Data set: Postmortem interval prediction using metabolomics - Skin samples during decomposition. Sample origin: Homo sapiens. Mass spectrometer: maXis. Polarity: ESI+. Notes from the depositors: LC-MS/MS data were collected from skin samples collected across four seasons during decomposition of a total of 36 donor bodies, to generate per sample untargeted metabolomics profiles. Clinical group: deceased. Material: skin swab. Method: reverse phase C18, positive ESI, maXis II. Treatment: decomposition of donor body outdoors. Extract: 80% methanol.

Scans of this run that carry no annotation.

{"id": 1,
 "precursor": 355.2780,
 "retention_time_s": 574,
 "data": [[118.0887, 10000], [287.0222, 7761], [244.1979, 7464], [222.0519, 7014], [283.1248, 7014], [336.2205, 6569], [227.0908, 6268], [161.1347, 5373], [353.2611, 5225], [331.1543, 4775]]}

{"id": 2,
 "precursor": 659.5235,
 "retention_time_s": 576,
 "data": [[657.5109, 10000], [659.5142, 6372], [283.2640, 1505], [309.2775, 1467], [657.3365, 550], [375.2547, 480], [196.1816, 429], [283.2030, 424], [321.2359, 378], [377.2556, 359], [345.1690, 340], [642.6089, 294], [271.2477, 275], [320.1918, 275]]}

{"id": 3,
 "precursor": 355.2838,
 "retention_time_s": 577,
 "data": [[355.2877, 10000], [105.0655, 1721], [222.0400, 1621], [353.0788, 1396], [222.0661, 972], [337.1590, 873]]}

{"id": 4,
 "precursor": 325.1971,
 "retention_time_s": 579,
 "data": [[325.1973, 10000], [233.8980, 2048], [167.9705, 1105], [251.2236, 1078], [305.2502, 997], [271.1361, 944], [269.0961, 889], [229.1533, 782], [291.2961, 485]]}

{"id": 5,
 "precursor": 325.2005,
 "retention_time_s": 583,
 "data": [[325.2015, 10000], [233.8906, 1818], [183.1083, 1495], [187.0999, 1349], [308.2290, 1320], [179.0868, 1290]]}

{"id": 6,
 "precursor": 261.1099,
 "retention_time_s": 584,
 "data": [[261.1096, 10000], [261.0093, 1353], [260.0458, 849]]}

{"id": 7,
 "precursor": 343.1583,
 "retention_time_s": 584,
 "data": [[163.0711, 10000], [164.0832, 3257], [341.2677, 1448], [170.0480, 1316], [105.0395, 461]]}

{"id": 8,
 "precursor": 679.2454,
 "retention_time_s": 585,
 "data": [[365.1358, 10000], [337.0981, 5190], [283.2610, 2952], [366.1354, 2761], [338.1071, 1225], [676.6014, 1139], [677.6107, 461], [284.2715, 442], [284.2249, 311], [323.2932, 311], [283.2137, 300], [676.5157, 300], [338.0212, 277], [407.3407, 270]]}

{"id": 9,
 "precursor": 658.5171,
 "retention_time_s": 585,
 "data": [[658.5194, 10000], [309.2836, 9968], [283.2639, 5529], [569.4130, 4887], [569.3597, 3375], [638.5992, 2700], [656.6153, 2476], [284.2643, 2154], [601.3993, 2122], [569.2784, 1992], [570.4087, 1992], [143.1063, 1929], [351.2719, 1929], [280.1783, 1801]]}

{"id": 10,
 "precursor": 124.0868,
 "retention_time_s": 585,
 "data": [[124.0856, 10000], [90.1763, 480]]}

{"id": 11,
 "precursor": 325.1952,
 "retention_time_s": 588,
 "data": [[105.0347, 10000], [139.1150, 6063], [215.8817, 6063], [218.2374, 5151], [323.2610, 4698], [291.1744, 3940]]}

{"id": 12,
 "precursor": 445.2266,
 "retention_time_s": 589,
 "data": [[445.2201, 10000], [443.3200, 6738], [179.0665, 2256], [333.0984, 2195], [149.0660, 1555], [315.1026, 1311], [343.1690, 1311], [342.9182, 1281], [295.2192, 1219], [390.1591, 1128], [259.0278, 1067], [389.0776, 975], [338.1088, 884], [389.1387, 854]]}

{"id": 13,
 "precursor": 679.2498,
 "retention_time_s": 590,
 "data": [[365.1333, 10000], [337.1026, 4912], [366.1423, 1810], [366.1125, 985], [338.1058, 840], [283.2633, 733], [337.0452, 537], [677.5112, 397], [676.6107, 303], [677.6052, 300], [284.2644, 191], [355.3045, 188], [365.9982, 188], [547.4116, 163]]}

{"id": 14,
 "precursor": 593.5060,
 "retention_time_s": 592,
 "data": [[593.5020, 10000], [135.1212, 573], [334.2445, 421], [276.1058, 407], [251.1340, 401], [249.1567, 387], [338.2912, 373], [577.5204, 373], [141.1291, 338], [366.1440, 338], [279.1878, 331], [323.2475, 331], [591.4911, 318], [201.1521, 311]]}

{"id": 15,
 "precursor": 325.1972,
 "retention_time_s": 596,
 "data": [[325.1998, 10000], [158.9689, 1503], [217.0771, 1387], [241.1482, 1127], [323.2801, 954]]}

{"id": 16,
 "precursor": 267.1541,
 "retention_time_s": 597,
 "data": [[267.1507, 10000], [131.0868, 1284], [265.1771, 1194]]}

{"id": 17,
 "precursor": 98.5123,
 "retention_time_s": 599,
 "data": [[98.5149, 10000], [86.9995, 5815], [89.4723, 2844], [88.0055, 2761], [94.3543, 460]]}

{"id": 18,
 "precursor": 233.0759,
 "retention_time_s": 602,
 "data": [[233.0760, 10000], [105.0331, 1655], [215.0252, 1121], [178.9979, 442], [228.9115, 432], [214.9970, 411], [190.9581, 365], [160.9966, 355], [109.1001, 350], [182.9714, 314], [105.0119, 303], [228.9635, 288], [196.9951, 273], [170.9880, 267]]}
